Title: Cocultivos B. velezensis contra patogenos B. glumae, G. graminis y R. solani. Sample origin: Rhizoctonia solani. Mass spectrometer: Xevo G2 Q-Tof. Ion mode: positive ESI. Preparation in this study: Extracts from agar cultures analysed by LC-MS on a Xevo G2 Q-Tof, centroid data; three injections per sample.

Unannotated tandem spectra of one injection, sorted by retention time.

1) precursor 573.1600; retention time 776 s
79.0604 23
83.0871 32
95.0895 28
107.0882 26
109.1045 25
116.0547 41
121.1024 24
145.1015 24
174.1337 47
214.1635 25
233.0874 25
238.0678 25
285.0591 31
330.6546 27
357.1486 26
373.1442 22
378.8056 20
387.3011 20
429.1982 23
528.3488 24
544.2161 28
573.1566 999

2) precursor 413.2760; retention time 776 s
64.0877 53
73.0498 157
88.0242 137
93.0743 64
116.0495 67
116.0567 76
116.0751 64
131.0852 73
158.1006 107
159.0891 57
170.1032 71
174.1338 103
175.1348 57
189.0235 171
211.0813 50
242.0580 77
242.1328 64
244.0570 87
326.9720 999
327.9684 74
328.9806 50
359.2463 54

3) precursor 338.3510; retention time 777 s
67.0579 165
69.0730 669
77.0425 207
79.0577 491
81.0735 713
83.0888 999
85.1044 109
86.0636 206
91.0574 329
93.0735 763
95.0893 843
97.0685 490
97.1044 792
100.0793 302
107.0896 614
109.1051 366
111.0843 303
111.1205 163
114.0943 111
121.1050 481
135.1201 268
149.1365 128

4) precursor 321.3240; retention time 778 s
67.0560 177
69.0736 158
73.0504 88
77.0412 94
79.0584 249
81.0741 628
83.0890 233
93.0747 309
95.0894 639
97.1039 284
107.0898 173
109.1043 150
121.1029 98
135.1205 153
205.0244 137
207.0441 102
248.9944 999
250.9715 141
250.9975 103
265.0242 841
266.0229 92
281.0583 317

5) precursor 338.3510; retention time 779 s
105.0756 133
107.0893 257
108.0926 70
109.1046 152
111.0847 230
114.0941 131
121.1055 832
123.1202 147
125.1005 185
128.1119 112
135.1205 999
139.1147 152
142.1269 67
149.1360 514
150.1413 67
153.1313 117
163.1524 161
177.1703 83
296.3355 484
297.3391 61
321.3197 113
338.3481 138

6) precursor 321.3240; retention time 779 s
55.0550 110
67.0573 280
69.0731 258
79.0578 446
81.0730 778
83.0890 300
91.0574 272
93.0735 498
95.0887 999
97.1044 325
107.0899 231
109.1054 348
111.0845 124
121.1063 145
135.1215 239
207.0338 112
248.9936 475
249.9980 199
250.9810 124
265.0283 383
267.0207 127
281.0574 455

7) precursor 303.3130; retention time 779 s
77.0428 471
79.0589 452
81.0735 515
83.0864 104
88.0749 212
91.0569 470
93.0732 999
95.0872 471
97.1054 75
105.0739 81
106.0742 114
107.0874 472
109.1046 208
121.1061 321
135.1196 305
149.1388 73
205.0161 73
218.1008 82
248.9955 139
256.2730 116
265.0167 111
267.0034 82

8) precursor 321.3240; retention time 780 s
67.0565 229
69.0735 214
77.0433 148
79.0570 320
81.0734 783
83.0882 326
91.0590 152
93.0742 381
95.0887 999
97.0700 86
97.1045 283
105.0723 92
107.0889 230
109.1049 355
121.1049 162
135.1221 109
191.0046 79
248.9978 360
249.9959 87
265.0281 181
266.0312 63
281.0581 125

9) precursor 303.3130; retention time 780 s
77.0415 293
79.0579 977
80.0582 107
81.0733 508
83.0872 157
88.0790 157
91.0582 944
93.0727 894
95.0889 995
96.0924 97
105.0713 198
107.0897 999
109.0664 86
109.0981 86
109.1057 228
121.0176 113
121.1059 779
135.1209 240
149.1358 138
248.9958 176
249.9979 106
256.2670 104

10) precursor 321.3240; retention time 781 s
67.0575 182
69.0733 381
77.0412 126
79.0577 522
81.0741 633
82.0772 101
83.0520 96
83.0891 435
91.0580 259
93.0737 464
95.0896 999
97.1050 349
107.0886 222
109.1043 382
111.0852 96
111.1213 111
121.1039 208
123.1211 97
135.1226 206
248.9925 298
265.0255 255
281.0583 173

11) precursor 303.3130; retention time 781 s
67.0569 193
69.0743 62
77.0393 330
79.0583 493
80.0595 76
81.0720 478
83.0833 96
88.0788 147
91.0566 518
92.0601 56
93.0735 999
95.0882 452
105.0744 130
107.0875 267
108.0906 56
109.1062 221
118.0883 60
119.0880 78
121.1048 522
135.1222 199
248.9891 145
256.2641 64

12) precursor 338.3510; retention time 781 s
67.0573 220
69.0732 627
77.0420 209
79.0577 587
81.0733 793
83.0890 999
86.0634 168
91.0577 375
93.0735 946
95.0890 926
97.0682 510
97.1045 873
100.0794 317
107.0894 661
109.1048 343
111.0842 310
111.1205 161
114.0955 206
121.1053 525
125.1003 148
135.1211 359
149.1367 158

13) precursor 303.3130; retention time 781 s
67.0591 166
77.0405 153
79.0580 276
81.0727 385
83.0900 61
88.0789 209
91.0586 636
93.0727 999
95.0894 530
97.1051 70
105.0745 142
107.0903 646
108.0930 78
109.1072 234
121.1075 343
123.1199 90
135.1213 184
149.1371 150
162.0412 58
205.0110 173
248.9935 229
256.2729 94

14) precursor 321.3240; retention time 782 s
67.0577 245
69.0738 263
73.0484 96
77.0413 203
79.0575 392
81.0736 811
83.0897 441
91.0576 208
93.0743 484
95.0893 999
97.1045 243
107.0891 310
109.1047 213
121.1052 292
135.1230 147
207.0354 140
248.9950 310
249.0113 100
249.9975 100
265.0272 413
266.0320 126
281.0596 201

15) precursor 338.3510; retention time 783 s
105.0743 109
107.0899 227
109.1028 103
111.0836 229
114.0947 98
121.1047 834
122.1080 85
123.1191 117
125.0997 278
128.1100 137
128.1472 89
135.1216 999
136.1233 92
139.1157 312
149.1368 410
153.1317 95
163.1522 143
177.1662 142
296.3366 406
297.3422 112
321.3253 108
338.3491 83

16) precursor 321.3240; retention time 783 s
69.0738 166
79.0575 121
81.0741 400
83.0892 164
91.0600 136
93.0734 346
95.0889 474
97.1030 258
109.1047 179
150.1234 103
191.0069 147
205.0224 193
207.0375 162
248.9967 999
249.9960 180
250.9864 413
252.9449 135
265.0262 634
266.0277 297
267.0064 226
281.0580 453
282.0634 141

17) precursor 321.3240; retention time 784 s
69.0734 105
73.0502 94
77.0426 80
79.0577 116
81.0736 145
83.0902 177
93.0757 225
95.0881 279
109.1044 76
121.1055 105
191.0075 135
192.9912 88
205.0217 165
207.0365 174
248.9960 999
249.9949 194
250.9787 98
250.9945 156
265.0255 644
266.0275 220
281.0565 358
283.0527 113

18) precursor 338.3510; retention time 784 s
67.0575 209
69.0733 592
77.0421 224
79.0580 381
81.0731 611
83.0530 110
83.0889 999
86.0626 153
91.0586 218
93.0730 770
95.0889 767
97.0691 367
97.1049 825
100.0800 208
107.0896 568
109.1050 300
111.0845 261
111.1204 154
114.0956 170
121.1052 422
125.0999 110
135.1206 310

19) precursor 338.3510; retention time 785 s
67.0573 191
69.0729 576
77.0416 185
79.0576 480
81.0732 735
83.0889 994
86.0638 258
91.0584 321
93.0730 999
95.0889 745
97.0676 520
97.1047 875
100.0785 314
107.0886 674
109.1045 361
111.0847 301
111.1196 161
114.0956 217
121.1050 470
135.1199 353
139.1143 127
149.1370 124

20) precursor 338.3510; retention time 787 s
67.0572 137
69.0733 405
72.0839 187
79.0583 365
81.0741 418
83.0889 999
86.0643 117
91.0574 217
93.0729 823
95.0894 731
97.0697 227
97.1047 626
100.0787 267
107.0894 430
109.1056 293
111.0845 256
111.1203 200
121.1054 428
123.1200 119
135.1195 294
139.1188 114
149.1357 107

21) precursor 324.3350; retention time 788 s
84.0841 12
86.1001 501
87.1023 17
112.0803 15
140.1105 18
142.1263 20
156.1436 28
324.3335 999

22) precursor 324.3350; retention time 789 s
69.0728 10
84.0838 13
86.0998 469
87.1044 14
112.0806 14
140.1115 18
142.1274 25
156.1434 25
170.1582 11
250.9930 11
324.3336 999

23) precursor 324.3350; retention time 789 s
84.0847 11
86.1000 488
87.1023 26
112.0805 15
140.1125 16
156.1419 21
250.9749 13
267.0137 13
324.3340 999

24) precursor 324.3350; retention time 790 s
69.0723 15
84.0850 15
86.1000 468
87.1028 16
140.1127 17
142.1281 18
156.1422 27
267.0123 10
324.3331 999

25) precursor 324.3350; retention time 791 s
84.0825 12
86.0993 473
87.1024 30
95.0885 10
112.0777 19
140.1079 14
142.1241 24
156.1397 21
159.1064 18
249.9905 15
250.9850 10
254.9505 17
267.0202 24
283.0468 10
324.3328 999

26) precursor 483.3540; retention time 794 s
79.0578 379
81.0747 802
83.0111 121
83.0181 145
83.0878 172
91.0570 300
93.0728 484
95.0879 999
105.0715 360
107.0878 513
109.1046 151
119.0890 253
121.1042 712
123.1205 218
135.1206 293
137.1317 258
203.0309 103
242.0560 124
287.1705 126
355.2652 126
423.3358 482
424.3469 157

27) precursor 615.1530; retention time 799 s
149.0495 5
223.0869 11
267.0109 6
268.0045 6
269.0028 19
269.9971 9
270.9937 8
281.0573 6
283.0504 7
284.0536 6
329.9715 5
615.1514 999

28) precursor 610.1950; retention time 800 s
73.0503 229
147.0699 281
149.0500 175
207.0376 52
221.0909 474
222.0912 77
250.9736 43
265.0269 76
267.0063 999
268.0060 180
268.9904 274
281.0575 596
282.0594 117
283.0542 45
285.0165 47
326.9734 135
355.0788 373
356.0799 98
384.9604 42
400.9933 262
401.9943 71
402.9850 51

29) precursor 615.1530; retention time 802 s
81.0748 6
95.0913 7
147.0713 11
201.9966 8
209.0365 6
214.1646 9
221.0909 6
242.0567 8
269.0007 28
269.9843 6
270.9817 8
270.9984 12
272.9844 6
281.0379 7
283.0494 16
284.0580 15
318.2203 6
335.1854 10
337.1923 8
383.3238 6
577.4553 10
615.1525 999

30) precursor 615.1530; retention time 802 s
105.0680 11
141.0554 7
147.0669 14
192.0574 7
214.1590 7
223.0887 14
224.0955 7
242.0541 23
247.9914 7
267.0089 9
269.0012 18
283.0518 13
328.9582 7
335.1781 9
358.0717 7
383.2903 9
402.9915 15
404.0059 8
404.9864 11
448.3570 10
540.2346 7
615.1528 999

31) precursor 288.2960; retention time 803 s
70.0691 429
81.0742 59
88.0798 952
88.1200 68
89.0807 59
106.0894 999
107.0937 82
148.0766 59
150.0694 85
171.0945 66
173.1161 57
178.9690 171
203.0069 69
205.0262 122
245.2808 64
248.9928 129
249.1128 60
250.9739 92
270.2743 114
274.9717 65
286.1461 71
288.2932 509

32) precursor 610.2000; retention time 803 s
73.0506 238
147.0697 302
149.0497 245
207.0388 68
221.0903 604
222.0943 107
223.0838 47
265.0251 79
267.0060 999
268.0058 205
268.9883 285
269.9863 48
281.0568 780
282.0574 102
285.0154 57
326.9727 142
355.0757 378
356.0770 160
384.9587 54
400.9928 322
402.0025 61
402.9884 65

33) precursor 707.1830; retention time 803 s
100.0816 5
149.0558 5
165.1348 6
174.1282 6
210.2173 5
283.0541 7
284.0538 6
434.3649 5
471.3142 5
707.1829 999

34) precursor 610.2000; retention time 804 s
73.0502 229
147.0696 399
149.0508 194
174.1350 38
207.0378 50
221.0900 541
222.0912 102
265.0263 91
267.0054 999
268.0076 155
268.9878 254
269.9866 83
281.0581 654
282.0569 170
283.0566 83
326.9722 143
355.0782 448
356.0781 137
357.0750 73
400.9925 314
401.9933 74
402.9889 62

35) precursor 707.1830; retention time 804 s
133.1118 10
159.1032 8
159.1147 9
167.9974 10
174.1322 18
188.0338 10
199.1393 9
209.9773 14
236.1530 14
248.2479 17
259.2487 11
282.0609 9
317.2644 10
319.1534 11
357.0731 18
403.2578 9
547.3327 20
551.3375 8
638.1742 8
639.5103 9
705.5224 18
707.1837 999

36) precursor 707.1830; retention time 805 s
100.0824 19
119.0920 14
174.1334 23
175.1360 16
230.1918 15
271.1985 18
281.2059 16
329.2333 17
368.4075 27
378.2401 24
408.3925 28
426.2250 17
446.1611 21
459.2070 14
494.3418 31
499.4027 20
542.2460 21
547.9594 15
557.1743 19
638.0305 23
685.9456 36
707.1791 999

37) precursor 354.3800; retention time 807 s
69.0724 21
73.0512 34
74.0644 29
87.0455 25
88.0795 188
97.0702 23
99.0649 37
101.0468 19
102.0949 153
103.0981 28
116.1127 55
186.1909 738
186.2284 23
187.1965 103
217.1110 16
232.1119 15
267.0091 19
269.1541 22
270.2830 21
354.3807 999

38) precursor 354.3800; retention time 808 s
69.0652 24
74.0633 46
85.1069 37
88.0781 210
95.0866 37
102.0940 158
116.1127 67
186.1899 939
186.2224 42
187.1922 191
256.2796 21
267.0108 20
309.0231 22
312.9255 21
354.3813 999

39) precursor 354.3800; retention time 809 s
74.0646 60
77.0128 31
88.0783 145
93.0741 71
95.0911 65
97.0517 41
99.0646 76
102.0475 93
102.0922 184
146.0857 47
168.1801 66
174.1372 75
186.1898 964
186.2296 50
187.1960 139
228.2460 37
243.2515 97
250.9723 52
252.9470 32
284.2966 158
304.1188 37
354.3809 999

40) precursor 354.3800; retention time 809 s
85.0502 82
85.1017 41
88.0280 39
88.0785 191
102.0908 104
102.0992 252
108.0043 40
111.0662 40
113.0819 59
116.0489 97
116.1174 71
131.1302 45
167.9716 112
168.1803 65
169.0777 79
186.1895 999
187.1949 79
200.9765 51
222.9368 56
228.2474 54
325.1729 48
354.3823 930

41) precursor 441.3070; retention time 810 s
73.0501 392
81.0704 105
93.0761 44
95.0911 74
123.1224 93
131.0431 61
132.0854 52
137.0633 42
137.1348 42
147.0730 999
149.0500 202
191.0012 234
207.0371 366
209.0117 65
225.0446 111
265.0282 109
266.9976 57
267.0151 69
281.0585 54
299.0611 87
324.9947 670
341.0222 226

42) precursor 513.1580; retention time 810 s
95.0885 42
132.0926 18
134.0950 30
135.0530 22
174.1383 34
190.0992 27
207.0658 19
213.0351 18
223.0905 18
237.0764 28
238.0888 20
239.0838 94
240.0837 20
242.1953 20
295.9829 45
320.2202 20
324.3654 18
356.6907 66
391.2167 22
407.1096 19
505.4488 29
513.1547 999

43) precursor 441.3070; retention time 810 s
73.0506 604
95.0898 129
124.1232 44
131.0387 96
145.0910 46
147.0705 999
149.0473 579
158.1000 53
174.1322 45
191.0076 191
207.0374 734
209.0195 84
221.0878 66
225.0512 66
248.9931 52
265.0331 46
267.0055 68
281.0616 105
324.9937 654
341.0272 213
384.9589 75
424.2091 57

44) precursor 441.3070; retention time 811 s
73.0500 496
81.0753 95
93.0751 56
117.0681 60
131.0386 73
147.0697 755
149.0482 728
163.1468 64
164.1557 52
174.1380 74
191.0001 111
207.0366 536
209.0189 79
221.0807 82
225.0486 80
250.9759 47
265.0255 71
267.1235 60
281.0616 135
324.9953 999
341.0285 180
441.3097 65

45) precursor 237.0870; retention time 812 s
73.0508 999
89.0472 272
111.0991 46
119.0408 58
133.0158 133
134.0197 90
145.0561 55
153.0254 84
153.0664 55
162.9740 46
164.0403 129
189.0295 180
190.0235 55
191.0046 52
192.0085 46
205.0544 88
207.0738 950
208.0727 170
209.0690 90
221.0822 82
223.0693 70
237.0842 73

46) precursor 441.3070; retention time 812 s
73.0497 707
81.0732 74
95.0880 84
96.0919 66
121.1099 66
135.1233 61
147.0729 800
149.0517 618
149.1371 78
161.1390 100
165.0942 78
191.0057 175
207.0409 999
207.1150 64
209.0151 75
213.1724 88
225.0320 75
248.9905 146
281.0647 172
315.1548 74
324.9931 490
341.0285 513

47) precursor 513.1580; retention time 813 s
111.0323 41
115.0642 64
121.0723 51
124.0968 64
154.0812 43
177.1350 86
206.1295 41
209.0784 152
211.0220 60
224.0676 59
230.1046 43
239.0922 43
253.1537 72
290.1996 43
331.2162 63
357.1721 70
381.3837 47
391.2009 47
430.0640 56
454.2634 173
457.0910 57
513.1626 999

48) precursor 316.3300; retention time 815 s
70.0690 257
70.0747 101
72.0873 57
87.0673 50
88.0800 999
102.0953 108
106.0793 129
106.0885 520
115.0588 43
141.0755 50
145.0889 69
171.1147 46
182.0944 48
201.1211 84
203.0857 250
218.1029 48
236.1131 51
266.0546 50
270.2942 60
274.0782 48
298.3199 248
316.3280 182

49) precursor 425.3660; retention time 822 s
81.0734 63
82.0751 36
91.0583 29
93.0743 35
95.0889 57
107.0893 34
109.1060 55
119.0892 33
121.0681 64
121.1032 28
122.0759 31
136.0918 70
137.0995 150
164.0880 104
165.0956 999
166.1004 204
190.1033 45
203.1135 86
204.1152 43
205.1242 43
206.1310 28
425.3681 248

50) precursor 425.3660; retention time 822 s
81.0732 100
91.0567 35
93.0733 46
95.0883 61
105.0747 30
107.0875 35
109.1038 56
119.0883 54
121.0692 74
121.1037 32
122.0737 36
136.0927 73
137.0995 135
164.0878 93
165.0957 999
166.0996 210
190.1028 28
203.1110 95
204.1168 30
205.1264 44
206.1316 27
425.3713 330

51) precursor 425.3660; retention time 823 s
81.0727 91
91.0574 37
93.0743 55
95.0888 80
105.0740 37
109.1026 52
119.0890 34
121.0673 76
121.1051 26
136.0922 124
137.0998 135
149.1001 29
164.0885 125
165.0953 999
166.0993 224
167.1038 44
177.0968 27
190.0995 30
191.1061 31
203.1125 78
205.1299 58
425.3687 502

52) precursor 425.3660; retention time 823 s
81.0732 68
91.0571 45
93.0737 52
95.0893 47
105.0734 38
107.0903 47
109.1028 96
119.0880 54
121.0684 89
121.1053 49
131.0827 32
133.0544 44
136.0925 75
137.1006 170
164.0888 165
165.0960 999
166.0992 249
189.0953 38
190.1045 36
203.1121 139
204.1191 39
425.3706 578

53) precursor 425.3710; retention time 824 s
81.0716 58
91.0557 44
93.0756 55
95.0905 42
105.0776 51
107.0884 83
109.1060 63
119.0896 59
121.0652 89
121.1023 46
123.0790 45
135.1247 48
136.0906 95
137.1014 185
147.1220 40
164.0874 122
165.0957 999
166.1010 384
203.1124 196
206.1290 49
393.2223 51
425.3693 966

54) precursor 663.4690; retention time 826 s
327.0848 344
328.0874 38
383.1481 584
384.1516 106
439.2123 859
440.2166 192
495.2762 999
496.2802 271
497.2784 31
551.3392 98
552.3423 31

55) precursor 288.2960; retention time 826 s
70.0684 359
88.0799 999
88.1072 36
89.0822 39
99.9632 58
102.0897 191
103.1058 39
106.0911 695
115.0605 36
119.0928 36
133.0206 41
141.0598 42
144.0839 110
146.0866 36
147.0785 38
151.1289 59
222.9328 35
227.0789 38
250.0043 39
270.2805 67
271.3019 55
288.2956 452

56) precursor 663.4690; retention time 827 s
251.0545 25
327.0854 355
328.0873 47
383.1490 613
384.1518 83
439.2122 923
440.2171 170
441.2156 23
495.2765 999
496.2804 323
497.2824 37
551.3391 99
552.3398 38

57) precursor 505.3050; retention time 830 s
132.0044 118
134.0031 36
135.1217 37
197.0444 43
198.0538 61
199.0583 131
200.0664 408
201.0587 65
202.0653 112
213.0757 41
265.1081 110
266.1122 36
267.1197 133
268.1310 38
269.1214 39
279.1246 38
335.1805 55
471.3144 999
472.3185 252
473.3141 398
474.3164 71
505.3029 58

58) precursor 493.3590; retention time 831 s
109.1055 427
124.0932 35
127.1148 930
128.1228 43
165.1333 49
233.0328 46
251.0515 88
276.0710 34
278.7734 35
293.1408 40
327.0825 999
327.2571 674
327.3149 57
327.3927 45
327.8430 36
328.0894 317
328.2705 120
329.0768 37
349.2467 55
383.1480 343
383.1689 59
384.1519 102

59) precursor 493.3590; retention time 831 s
57.0735 147
85.0676 29
95.0892 51
109.0942 39
109.1071 146
118.0704 36
127.1156 588
178.1306 24
233.0360 39
304.1599 24
327.0843 999
327.2626 387
328.0903 128
328.6601 45
349.2408 92
350.2425 42
383.1492 128
384.1560 47
405.2244 24
414.3367 27
448.2559 24
458.6504 24

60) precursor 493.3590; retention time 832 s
57.0741 54
67.0588 37
109.1046 105
127.1185 378
128.1180 38
149.1376 51
152.0717 106
174.1317 38
199.1419 35
233.0455 42
251.0509 43
266.1190 62
327.0875 999
327.2646 195
328.0869 102
328.2513 61
328.2674 90
349.2387 79
383.1513 194
384.1609 37
439.2151 42
440.2025 37
